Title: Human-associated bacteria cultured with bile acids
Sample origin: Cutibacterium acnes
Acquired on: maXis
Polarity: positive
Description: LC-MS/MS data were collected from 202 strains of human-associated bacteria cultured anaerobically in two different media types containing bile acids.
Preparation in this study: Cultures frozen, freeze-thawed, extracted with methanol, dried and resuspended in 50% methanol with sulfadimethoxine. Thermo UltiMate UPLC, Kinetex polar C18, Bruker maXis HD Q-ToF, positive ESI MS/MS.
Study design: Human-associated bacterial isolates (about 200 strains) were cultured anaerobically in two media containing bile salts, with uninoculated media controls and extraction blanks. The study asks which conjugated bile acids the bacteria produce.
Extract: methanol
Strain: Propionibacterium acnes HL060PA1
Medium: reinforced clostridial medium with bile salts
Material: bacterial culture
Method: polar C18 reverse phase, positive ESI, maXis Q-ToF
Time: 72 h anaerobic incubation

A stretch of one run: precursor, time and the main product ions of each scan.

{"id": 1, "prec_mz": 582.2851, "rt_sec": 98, "mzs": [86.0997, 155.0822, 187.1102, 244.1331, 293.1126, 323.1236, 357.1761, 454.2298, 455.2280, 582.2806], "intensities": [27, 25, 42, 20, 41, 27, 60, 100, 33, 22]}

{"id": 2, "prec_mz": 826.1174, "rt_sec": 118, "mzs": [188.0702, 205.0973, 622.0291, 623.0300], "intensities": [35, 15, 100, 14]}

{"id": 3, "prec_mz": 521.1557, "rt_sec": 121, "mzs": [130.0485, 146.0269, 148.0622, 188.0706, 201.0876, 217.0650, 241.0831, 245.0545, 259.0930, 438.2212], "intensities": [12, 100, 13, 15, 12, 32, 16, 14, 38, 19]}

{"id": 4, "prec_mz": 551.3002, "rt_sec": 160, "mzs": [183.1491, 200.1397, 201.1405, 228.1342, 229.1547, 326.2088, 327.2114, 389.2113, 437.7372, 438.2370], "intensities": [7, 49, 7, 13, 40, 100, 11, 10, 11, 11]}

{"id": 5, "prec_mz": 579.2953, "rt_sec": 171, "mzs": [86.0955, 116.0694, 120.0791, 169.0954, 212.1025, 229.1552, 230.1612, 302.1696, 309.1462, 534.2218], "intensities": [23, 18, 11, 10, 15, 100, 10, 31, 15, 11]}

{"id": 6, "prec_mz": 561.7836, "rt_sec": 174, "mzs": [136.0758, 137.0786, 217.1338, 218.1343, 230.1139, 235.1441, 245.1282, 263.1354, 430.7208, 431.2170], "intensities": [100, 10, 61, 8, 20, 58, 23, 12, 16, 18]}

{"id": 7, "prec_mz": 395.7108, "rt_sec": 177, "mzs": [86.0940, 120.0819, 121.0833, 136.0763, 155.0825, 217.1296, 245.1320, 261.1263, 262.1247, 286.1219], "intensities": [33, 79, 31, 100, 37, 29, 52, 44, 21, 32]}

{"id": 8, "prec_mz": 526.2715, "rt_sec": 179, "mzs": [155.0810, 217.1319, 229.1550, 245.1298, 313.1563, 341.1483, 343.1643, 371.1578, 383.2278, 399.2039], "intensities": [21, 22, 100, 15, 18, 22, 16, 28, 16, 34]}

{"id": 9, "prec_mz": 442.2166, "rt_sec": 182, "mzs": [116.0731, 162.0896, 171.1514, 198.1133, 216.1256, 297.1810, 410.1902, 410.6908, 414.8653, 433.1920], "intensities": [61, 90, 66, 90, 100, 57, 70, 77, 65, 100]}

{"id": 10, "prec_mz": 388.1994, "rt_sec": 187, "mzs": [149.1081, 171.1497, 199.1448, 298.1355, 318.1109, 320.1461, 346.6667, 361.6617, 368.6700, 384.6641], "intensities": [19, 91, 27, 19, 16, 21, 16, 31, 100, 17]}

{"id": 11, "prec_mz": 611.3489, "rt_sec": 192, "mzs": [86.0951, 169.1366, 197.1285, 245.1130, 246.1192, 296.1949, 342.1819, 395.2606, 455.2651, 583.3229], "intensities": [10, 16, 20, 100, 19, 22, 15, 12, 13, 23]}

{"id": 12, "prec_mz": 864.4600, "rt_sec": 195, "mzs": [212.1057, 215.1428, 230.1190, 231.1075, 244.1308, 245.1275, 402.2459, 463.2582, 656.3193, 814.8196], "intensities": [20, 18, 24, 21, 100, 18, 22, 22, 26, 19]}

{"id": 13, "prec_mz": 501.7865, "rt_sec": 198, "mzs": [86.0937, 136.0753, 185.1644, 213.1578, 217.1331, 229.1544, 230.1580, 245.1280, 383.2305, 399.2002], "intensities": [16, 37, 36, 25, 28, 100, 29, 25, 25, 28]}

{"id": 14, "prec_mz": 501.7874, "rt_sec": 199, "mzs": [86.0956, 136.0753, 155.0809, 185.1652, 213.1612, 217.1352, 229.1562, 245.1265, 286.1750, 383.2275], "intensities": [42, 37, 42, 63, 31, 33, 100, 31, 49, 40]}

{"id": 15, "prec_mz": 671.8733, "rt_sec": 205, "mzs": [169.1328, 170.1358, 197.1287, 198.1284, 296.1975, 297.1964, 341.1779, 367.2690, 395.2633, 474.7442], "intensities": [41, 21, 52, 10, 100, 16, 11, 16, 22, 11]}

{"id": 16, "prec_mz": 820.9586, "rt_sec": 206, "mzs": [200.1423, 228.1376, 263.1421, 274.0977, 360.1901, 361.2007, 650.3715, 707.3898, 707.8959, 708.3817], "intensities": [26, 24, 35, 24, 55, 24, 20, 100, 69, 47]}

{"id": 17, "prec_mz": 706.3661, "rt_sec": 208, "mzs": [120.0837, 230.1156, 294.1486, 337.2231, 365.2163, 383.2291, 411.2265, 574.2906, 644.0096, 704.3754], "intensities": [18, 100, 18, 24, 20, 57, 55, 17, 30, 23]}

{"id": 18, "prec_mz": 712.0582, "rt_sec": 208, "mzs": [84.0805, 126.0516, 183.1129, 245.1129, 342.1818, 344.1837, 472.2977, 583.3217, 584.3423, 639.3597], "intensities": [27, 22, 19, 100, 24, 20, 18, 32, 33, 23]}

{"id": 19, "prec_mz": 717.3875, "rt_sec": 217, "mzs": [245.1120, 246.1119, 310.1387, 381.2122, 409.2071, 480.2796, 508.2786, 509.2854, 583.3217, 584.3298], "intensities": [100, 23, 30, 33, 79, 29, 22, 31, 45, 23]}

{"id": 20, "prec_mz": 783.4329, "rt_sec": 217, "mzs": [86.0943, 118.0855, 227.1080, 278.1516, 344.1827, 345.1889, 409.2159, 537.3130, 583.3213, 584.3284], "intensities": [22, 20, 23, 22, 100, 23, 23, 20, 54, 33]}

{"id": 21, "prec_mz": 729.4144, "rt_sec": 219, "mzs": [86.0959, 141.1084, 200.1416, 227.1038, 342.1834, 344.1808, 467.2712, 583.3192, 584.3264, 638.3703], "intensities": [25, 18, 43, 50, 16, 100, 19, 38, 18, 26]}

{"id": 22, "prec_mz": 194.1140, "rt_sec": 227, "mzs": [80.0512, 107.0490, 108.0534, 124.1145, 134.0949, 135.0436, 154.0767, 158.0142, 182.9906, 194.1159], "intensities": [8, 49, 15, 8, 7, 100, 7, 15, 7, 8]}

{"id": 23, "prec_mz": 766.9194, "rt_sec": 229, "mzs": [197.1324, 227.1018, 344.1838, 345.1866, 409.2090, 486.2687, 508.2774, 509.2766, 583.3179, 607.3373], "intensities": [37, 32, 94, 34, 63, 21, 100, 36, 34, 21]}

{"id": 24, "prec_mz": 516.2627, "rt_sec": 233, "mzs": [187.8736, 188.0400, 206.8571, 219.0986, 233.1902, 234.1935, 237.0613, 243.0019, 245.9888, 338.9432], "intensities": [12, 13, 12, 12, 100, 19, 11, 13, 12, 11]}

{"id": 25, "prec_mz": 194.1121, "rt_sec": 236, "mzs": [79.0542, 84.9568, 98.0599, 107.0483, 124.0855, 135.0445, 136.0471, 137.0483, 139.0725, 174.9552], "intensities": [9, 7, 12, 67, 7, 100, 24, 7, 10, 7]}

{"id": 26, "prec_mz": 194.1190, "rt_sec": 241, "mzs": [96.0520, 107.0480, 108.0548, 118.9221, 120.9494, 135.0435, 154.0796, 157.9664, 175.9696, 194.1176], "intensities": [7, 18, 14, 6, 8, 100, 7, 6, 8, 16]}

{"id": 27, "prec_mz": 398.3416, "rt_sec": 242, "mzs": [115.9606, 130.9978, 194.9358, 219.9413, 247.9304, 249.0110, 269.8801, 312.9638, 355.9564, 398.3412], "intensities": [22, 8, 8, 8, 11, 7, 9, 9, 7, 100]}

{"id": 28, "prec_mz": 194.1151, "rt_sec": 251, "mzs": [99.0021, 107.0494, 108.0538, 135.0439, 136.0451, 152.9322, 153.0386, 161.9300, 170.9150, 186.9393], "intensities": [7, 55, 6, 100, 15, 7, 6, 6, 6, 6]}

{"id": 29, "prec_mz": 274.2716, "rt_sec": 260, "mzs": [140.9196, 154.9984, 158.9322, 185.1048, 212.9284, 230.2471, 243.9154, 244.9125, 252.9513, 274.2740], "intensities": [10, 12, 13, 12, 10, 12, 13, 11, 12, 100]}

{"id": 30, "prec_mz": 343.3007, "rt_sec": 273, "mzs": [84.9592, 99.0122, 136.9168, 152.0634, 153.0883, 155.0831, 166.0921, 195.0106, 240.2326, 252.9560], "intensities": [10, 8, 8, 8, 10, 12, 12, 14, 100, 10]}
